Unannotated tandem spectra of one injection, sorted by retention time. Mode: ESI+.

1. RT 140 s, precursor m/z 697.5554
83.094 3
85.032 24
86.103 3
122.965 3
144.110 3
146.984 3
184.081 3
239.243 5
269.173 5
314.816 3
341.275 10
350.231 3
395.002 3
400.357 37
459.304 5
514.474 13
638.484 51
697.553 100

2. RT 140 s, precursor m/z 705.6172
184.079 100
185.082 4
705.612 18

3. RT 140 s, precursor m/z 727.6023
86.097 4
184.081 100
185.085 4
544.513 4
668.520 31
687.615 2
705.627 40
727.597 100

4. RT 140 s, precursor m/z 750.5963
86.097 4
104.115 2
125.002 2
184.081 61
185.076 2
186.081 2
188.084 2
195.977 2
361.292 4
495.341 4
496.355 7
544.520 4
609.499 4
667.514 4
668.534 14
727.593 38
732.575 4
750.600 100

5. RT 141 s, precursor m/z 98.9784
40.963 15
42.037 15
43.018 30
44.977 13
46.981 13
48.009 13
48.933 13
51.974 13
52.918 13
54.034 59
54.988 59
56.968 30
62.966 15
71.065 30
71.952 74
81.047 100
82.030 45
82.997 15

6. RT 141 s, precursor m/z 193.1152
41.040 8
42.036 4
43.016 4
45.039 8
54.040 4
54.989 4
59.051 13
69.047 4
80.038 4
81.048 35
92.059 4
107.064 17
110.073 8
121.083 8
122.073 100
134.075 21
148.092 8
175.106 21

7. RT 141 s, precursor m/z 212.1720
45.036 100
56.050 33
56.966 67
57.070 67
81.046 67
83.085 67
88.061 33
89.062 67
94.068 33
98.060 33
103.955 33
109.004 33
119.061 67
121.063 33
122.076 33
125.071 33
126.081 33
128.067 33

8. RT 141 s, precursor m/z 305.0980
56.051 44
61.012 27
86.098 36
91.055 9
95.051 9
98.063 36
102.004 9
104.055 100
107.128 9
132.116 18
146.066 27
159.032 53
173.049 18
174.053 9
184.073 9
213.245 9
215.061 9
231.116 9

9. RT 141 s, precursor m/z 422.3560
71.060 7
85.029 7
86.100 14
104.051 14
125.000 27
137.097 7
162.948 7
179.117 14
184.081 14
200.031 7
206.076 7
212.120 14
221.123 7
223.136 14
248.188 7
334.692 14
372.292 14
422.352 100

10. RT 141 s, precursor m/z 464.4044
60.083 12
86.099 18
125.005 12
149.033 6
149.139 6
184.083 12
219.126 6
246.025 6
304.068 5
341.039 6
356.781 6
362.773 6
379.726 6
387.112 12
414.112 6
422.352 24
453.162 6
464.402 100

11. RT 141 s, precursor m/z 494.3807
44.052 34
46.046 11
86.098 23
104.111 11
109.083 11
110.084 11
122.002 11
155.014 23
181.028 23
184.077 23
248.784 11
318.329 11
322.351 69
327.687 11
340.372 57
464.402 78
476.368 46
494.378 100

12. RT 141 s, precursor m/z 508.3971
86.097 4
104.111 18
111.095 1
125.008 3
146.061 1
153.931 1
166.072 3
181.030 4
182.857 1
184.083 6
195.010 3
240.111 5
314.278 1
322.344 3
336.376 1
354.388 3
494.387 3
508.400 100

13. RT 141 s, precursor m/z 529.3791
56.039 4
60.060 4
62.007 4
70.041 4
81.047 4
86.099 8
104.107 4
121.916 4
122.073 100
170.099 4
198.977 8
217.102 4
406.253 4
408.307 39
470.290 4
485.156 4
494.209 4
508.390 47

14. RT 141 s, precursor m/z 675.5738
184.081 100
675.569 9

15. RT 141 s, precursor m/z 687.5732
184.079 100
675.569 10
687.574 3

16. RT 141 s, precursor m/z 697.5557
56.083 1
66.991 1
86.099 4
92.052 1
184.079 4
221.090 1
243.157 1
269.173 3
287.186 1
365.820 1
376.979 1
508.096 1
514.483 10
515.299 1
556.035 1
638.487 40
687.585 4
697.560 100

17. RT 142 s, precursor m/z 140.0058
41.983 5
43.019 5
44.013 5
54.035 6
54.987 66
56.962 6
67.029 12
69.009 6
70.035 6
71.955 23
81.047 12
94.048 6
95.066 6
97.052 6
98.074 6
98.981 100
112.068 6
122.045 6

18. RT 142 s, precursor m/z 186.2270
41.041 50
43.020 100
57.069 100
63.002 100
68.052 50
69.034 50
70.071 50
71.052 50
78.036 50
80.050 50
81.034 100
84.998 100
96.047 100
98.979 100
130.072 100
131.068 100
138.056 100
171.110 100

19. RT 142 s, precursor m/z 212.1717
44.053 33
45.035 100
56.971 33
60.029 33
67.055 33
70.045 33
71.049 33
73.938 33
79.056 33
83.049 33
89.064 33
94.071 33
103.956 67
109.011 67
110.063 33
111.000 33
119.061 33
122.068 67

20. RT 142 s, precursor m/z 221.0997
59.051 13
71.062 13
74.026 38
78.988 13
94.070 13
95.061 13
96.048 13
97.993 13
106.073 13
107.053 38
124.091 13
130.069 100
131.078 13
132.051 86
136.046 13
146.066 38
157.087 38
158.064 87

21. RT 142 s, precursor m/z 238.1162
59.049 2
103.058 4
120.084 100
126.077 2
136.069 2

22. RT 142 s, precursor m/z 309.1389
59.061 14
70.067 10
74.004 5
87.029 5
91.063 10
100.042 14
102.045 5
120.084 19
128.058 100
136.082 19
145.072 10
146.066 10
164.061 10
174.062 64
177.116 10
191.091 10
263.129 24
309.137 10

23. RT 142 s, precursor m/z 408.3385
44.053 3
60.080 10
71.074 3
83.091 3
86.099 39
98.968 3
100.042 3
125.003 56
128.054 10
130.164 3
136.077 3
166.063 10
174.027 3
180.106 3
184.077 31
208.107 7
293.706 7
408.341 100

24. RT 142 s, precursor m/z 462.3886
45.039 10
73.046 5
86.100 15
123.933 5
125.002 20
147.064 5
148.962 5
166.068 5
184.079 49
196.049 5
197.027 5
206.157 5
210.115 5
291.295 5
341.031 25
353.838 10
408.352 20
462.393 100

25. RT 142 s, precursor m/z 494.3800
44.049 48
99.030 10
104.110 19
109.076 10
110.069 10
155.009 19
172.185 10
181.028 10
184.083 19
198.072 10
226.114 10
243.861 10
322.359 100
339.300 19
340.370 29
462.393 38
476.374 29
494.381 100

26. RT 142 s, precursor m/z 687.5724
60.069 4
86.095 7
124.997 4
136.100 4
162.033 4
165.133 4
165.885 4
184.079 100
211.257 4
240.103 4
328.013 4
354.234 4
362.211 4
385.121 7
428.296 4
431.104 7
508.400 29
687.567 15

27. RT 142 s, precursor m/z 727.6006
71.073 1
73.054 1
86.098 6
104.105 1
146.983 2
184.079 17
440.230 1
442.279 1
446.738 1
476.322 1
489.273 1
501.301 2
503.311 1
512.356 1
544.539 5
667.513 3
668.523 40
727.604 100

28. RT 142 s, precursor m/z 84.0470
40.058 5
41.042 18
42.036 98
42.911 5
43.019 18
47.000 5
53.081 5
53.956 5
55.057 6
56.052 100
57.048 12
62.047 5
67.057 18
68.055 6
69.059 12
70.901 5
71.974 5
80.050 6

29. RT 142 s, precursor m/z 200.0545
43.045 5
54.987 14
56.051 14
57.071 14
64.025 5
70.065 5
71.087 9
71.951 9
81.035 5
82.014 5
83.038 5
84.085 5
85.005 5
91.059 5
98.977 100
99.982 9
118.066 9
154.048 14

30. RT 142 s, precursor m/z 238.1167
93.071 2
103.057 4
120.083 100

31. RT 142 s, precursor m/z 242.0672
91.057 2
98.979 2
118.068 11
119.076 13
120.083 10
141.013 2
154.046 100
200.039 2

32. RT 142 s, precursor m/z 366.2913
44.051 80
88.078 20
113.065 20
118.068 20
119.080 20
145.842 20
154.048 100
157.077 20
167.019 20
202.963 20
226.049 20
271.174 20
290.126 20
292.842 20
306.100 20
307.109 20
349.041 20
354.425 20

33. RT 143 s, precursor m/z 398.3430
60.081 8
81.071 2
85.031 100
144.107 4
219.222 3
237.226 3
269.185 3
339.272 7
398.341 49

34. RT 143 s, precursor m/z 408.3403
60.084 10
71.075 5
78.978 3
82.935 3
85.033 8
86.097 57
98.992 3
125.005 54
150.055 3
166.065 8
167.151 3
184.077 40
237.241 5
279.174 5
286.080 5
339.272 8
398.344 30
408.338 100

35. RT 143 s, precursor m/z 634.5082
60.081 4
71.073 4
86.102 4
104.118 8
104.874 4
108.147 4
121.837 4
125.010 4
184.079 62
184.881 4
196.065 4
255.236 4
309.706 4
374.718 4
408.347 26
493.401 8
616.507 8
634.503 100

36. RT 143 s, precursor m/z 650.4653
60.077 2
86.098 5
95.905 2
104.114 2
113.050 2
118.063 2
167.837 2
184.079 100
185.082 7
247.034 2
255.229 2
373.198 2
395.924 2
420.947 2
426.405 2
447.672 2
634.517 7
650.472 32

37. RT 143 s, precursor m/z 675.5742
184.079 100
675.566 8

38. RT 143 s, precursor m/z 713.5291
86.097 4
125.005 3
184.079 100
475.271 4
572.506 3
654.460 10
657.574 4
675.570 28
695.543 3
713.526 28

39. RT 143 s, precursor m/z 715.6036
86.098 11
118.001 4
125.000 4
162.956 8
184.077 100
208.998 4
226.039 4
242.901 4
273.807 4
304.710 8
310.802 4
312.243 4
347.708 4
416.202 4
574.522 11
654.474 8
656.471 21
713.515 15

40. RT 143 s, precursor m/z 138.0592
41.043 33
41.974 29
44.016 29
65.037 33
67.057 67
68.037 33
69.035 33
77.044 67
79.039 33
81.077 33
93.031 33
94.047 33
95.070 33
96.048 100
105.142 33
110.072 33
121.037 33
135.035 33

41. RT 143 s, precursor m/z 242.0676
98.978 3
118.068 13
119.076 7
154.046 100
200.057 3

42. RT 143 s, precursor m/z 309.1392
40.934 4
59.066 12
60.046 4
70.072 4
84.989 4
87.033 8
91.059 12
100.041 16
118.066 8
119.081 8
128.056 100
136.079 12
146.062 12
154.046 26
159.098 8
174.062 62
177.107 12
263.143 8

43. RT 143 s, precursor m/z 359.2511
81.075 17
85.031 17
87.030 17
95.089 17
97.018 17
109.104 17
132.014 17
135.121 17
174.059 17
219.180 25
227.183 17
233.067 17
238.232 100
269.122 25
279.195 25
288.126 25
296.218 80
314.216 33

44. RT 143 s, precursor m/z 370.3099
57.035 5
60.082 15
69.071 5
85.029 100
86.101 15
93.072 10
95.087 10
104.113 15
109.102 5
121.103 10
121.850 5
139.119 10
162.950 10
191.182 10
238.223 20
262.273 10
314.216 10
361.268 20

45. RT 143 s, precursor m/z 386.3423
44.050 7
60.084 7
81.071 4
85.029 100
86.101 4
87.043 4
93.069 4
109.107 4
114.951 4
118.011 4
121.105 4
136.064 7
144.104 7
151.156 7
162.945 7
191.188 7
225.232 7
262.264 7

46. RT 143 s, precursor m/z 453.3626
83.090 6
85.029 13
114.095 13
120.085 19
121.080 6
139.900 6
181.117 6
207.099 6
209.175 6
217.077 6
223.199 6
226.197 6
227.158 6
322.261 32
340.272 13
386.344 13
435.355 100
453.357 90

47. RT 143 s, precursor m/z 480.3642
47.052 4
58.025 4
71.072 4
80.038 4
86.093 4
104.111 33
121.085 4
143.082 4
181.036 4
184.079 13
194.104 4
220.829 4
222.973 4
234.135 4
240.112 17
435.332 9
453.360 17
480.365 100

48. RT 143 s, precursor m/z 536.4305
73.046 7
86.098 7
104.111 12
125.004 5
147.068 12
181.030 5
184.083 7
221.096 19
223.078 5
239.100 5
240.118 7
281.061 89
326.976 7
341.027 14
415.056 38
480.368 12
503.132 12
536.424 100

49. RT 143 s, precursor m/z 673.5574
71.073 2
86.104 2
125.007 2
184.079 100
221.090 2
281.065 4
536.427 12
614.373 3
655.535 3
673.555 11

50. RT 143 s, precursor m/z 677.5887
184.079 100
185.080 3
677.588 13

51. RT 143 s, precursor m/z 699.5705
125.002 4
184.081 100
185.091 4
516.497 7
639.475 4
640.503 46
659.550 4
677.584 38
682.370 4
699.570 90

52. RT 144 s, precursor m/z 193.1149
42.036 6
54.039 3
59.049 3
80.050 8
81.047 24
93.045 3
106.069 6
107.069 14
110.072 8
120.063 8
121.078 8
122.078 100
134.076 8
148.094 8
149.086 11
175.104 15
176.083 6
193.119 8

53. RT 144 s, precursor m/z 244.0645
42.029 2
55.016 2
57.072 2
60.042 2
70.067 5
83.090 5
97.101 5
101.017 5
101.951 7
107.089 7
113.042 5
118.068 16
119.075 11
122.070 7
130.068 36
144.073 7
156.044 100
202.053 5

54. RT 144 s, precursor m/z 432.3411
60.084 33
86.100 100
89.062 67
101.958 33
104.051 33
105.058 33
119.075 33
125.003 100
156.034 33
157.955 33
173.123 33
184.073 100
207.904 33
224.036 33
282.093 33
294.952 67
323.063 33
348.248 33

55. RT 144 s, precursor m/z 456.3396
86.104 21
99.045 10
102.054 10
154.088 10
242.062 10
247.091 10
247.829 10
254.820 10
284.030 10
296.784 10
352.831 10
357.054 10
385.046 10
393.135 10
396.044 10
397.267 100
410.869 10
432.331 31

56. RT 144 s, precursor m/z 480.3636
44.051 4
72.086 4
84.920 4
86.103 7
103.076 4
104.110 42
111.120 4
115.049 4
125.002 4
146.984 4
166.068 4
181.026 4
184.075 14
240.105 11
308.334 7
397.279 7
456.330 7
480.370 100

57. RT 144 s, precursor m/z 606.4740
86.098 8
104.110 42
184.081 100
221.175 8
222.178 8
245.928 8
256.004 8
276.076 8
305.827 8
308.329 8
324.231 8
339.292 17
370.816 8
377.058 8
390.226 8
447.353 8
480.364 77
588.460 25

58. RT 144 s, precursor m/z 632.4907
104.108 27
145.933 7
153.952 7
154.874 7
184.077 78
232.154 7
247.728 7
271.975 7
300.035 7
336.381 7
355.823 7
445.832 14
461.427 14
485.924 14
491.380 14
606.474 20
614.477 20
632.486 100

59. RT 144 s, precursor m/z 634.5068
70.994 4
104.108 36
125.003 4
184.081 57
185.082 4
278.240 4
329.157 4
403.406 4
446.192 4
493.450 4
513.416 4
529.060 4
561.183 4
604.350 4
610.922 4
616.517 8
632.500 12
634.509 100

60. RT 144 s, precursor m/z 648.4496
41.954 4
72.090 4
155.009 4
184.081 100
185.085 8
213.972 4
255.193 4
284.084 4
396.148 4
434.777 4
462.922 4
465.384 4
493.763 4
501.855 4
503.160 4
507.979 4
589.204 4
634.513 20

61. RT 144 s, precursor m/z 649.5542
86.098 3
175.132 3
176.186 3
184.079 100
185.082 7
259.024 3
268.118 3
292.173 3
309.354 3
350.828 3
402.373 3
418.065 3
420.093 3
466.318 3
470.284 3
487.462 3
513.314 3
649.554 17

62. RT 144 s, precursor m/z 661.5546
64.020 2
86.099 5
93.935 2
101.098 2
105.130 2
117.055 2
133.092 2
183.936 2
184.077 100
199.173 5
285.728 2
303.122 2
330.014 2
331.717 2
348.043 2
643.572 5
649.439 5
661.561 7

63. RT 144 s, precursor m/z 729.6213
86.099 2
184.079 100
729.615 27

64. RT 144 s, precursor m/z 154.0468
40.052 21
49.992 25
62.067 21
62.919 21
65.042 25
65.904 21
66.928 21
67.056 21
67.990 21
81.047 25
91.055 50
95.062 50
97.043 25
112.052 25
118.072 100
119.076 25
134.894 25
136.061 25

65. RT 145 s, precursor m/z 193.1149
42.036 4
43.024 2
54.033 7
59.051 4
80.049 9
81.046 77
107.061 12
110.073 9
121.081 4
122.075 100
130.072 4
132.058 4
134.075 22
148.092 9
149.084 16
150.136 4
175.104 39
193.115 16

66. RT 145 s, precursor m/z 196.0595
43.018 50
44.980 50
55.047 50
59.051 100
60.998 50
72.101 50
73.030 50
77.029 50
80.050 100
81.047 50
82.066 100
85.027 100
86.024 50
96.080 100
116.843 100
122.079 100
149.082 100
152.147 100

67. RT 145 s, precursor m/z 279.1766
57.072 14
86.098 10
120.083 19
121.029 2
149.027 100
201.052 9

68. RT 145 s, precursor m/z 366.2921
44.050 18
55.036 6
57.061 6
71.929 6
86.100 18
96.907 6
98.099 6
98.983 6
120.088 18
121.047 6
130.148 6
136.909 6
142.031 6
143.087 6
149.027 100
187.018 6
201.054 12
279.101 18

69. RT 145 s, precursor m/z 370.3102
60.083 22
64.941 7
67.059 15
71.074 7
74.048 7
81.078 15
85.028 100
86.098 22
92.042 7
93.073 15
109.104 15
121.106 15
144.107 15
162.955 30
222.031 15
262.273 15
268.120 15
361.263 15

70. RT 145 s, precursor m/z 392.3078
44.052 100
86.103 24
111.127 12
120.083 24
123.886 12
146.098 12
149.033 35
150.036 24
153.948 12
162.952 59
179.155 12
180.954 12
183.011 12
222.031 24
264.284 24
315.165 24
362.781 24
370.315 24

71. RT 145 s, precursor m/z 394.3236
40.013 7
44.049 100
57.924 7
67.056 7
69.070 7
85.032 15
89.062 7
98.981 7
116.083 7
135.118 7
136.067 7
147.083 7
161.079 7
184.077 7
196.081 7
222.016 7
243.964 7
259.873 7

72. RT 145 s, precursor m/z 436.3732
42.025 1
44.052 1
56.051 1
57.911 1
58.988 1
60.080 5
71.074 1
86.097 22
98.992 1
113.931 1
125.005 24
136.888 1
155.093 1
166.070 2
177.081 1
184.081 27
186.087 2
436.376 100

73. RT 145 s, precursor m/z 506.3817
60.083 9
86.095 14
104.108 23
125.003 9
163.863 5
181.028 5
184.081 9
240.103 9
267.116 5
275.024 5
282.058 5
282.946 5
291.285 5
318.064 5
334.029 5
359.992 9
436.370 100
506.383 70

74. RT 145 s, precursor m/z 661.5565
64.055 5
89.007 5
104.110 10
125.003 5
149.936 5
172.822 5
178.176 5
184.083 100
211.094 5
266.285 5
279.902 5
353.198 5
401.782 5
406.148 5
449.216 5
455.112 5
506.377 16
661.565 26

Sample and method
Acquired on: ABI Sciex 6600 TripleTOF
Run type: pooled QC
Sample: treatment: quality control; material: Breast cancer cells; sample source: MCF-7 cell; chromatography: Reversed phase; ACQUITY UPLC BEH Amide (100 x 2.1mm,1.7um)
Project: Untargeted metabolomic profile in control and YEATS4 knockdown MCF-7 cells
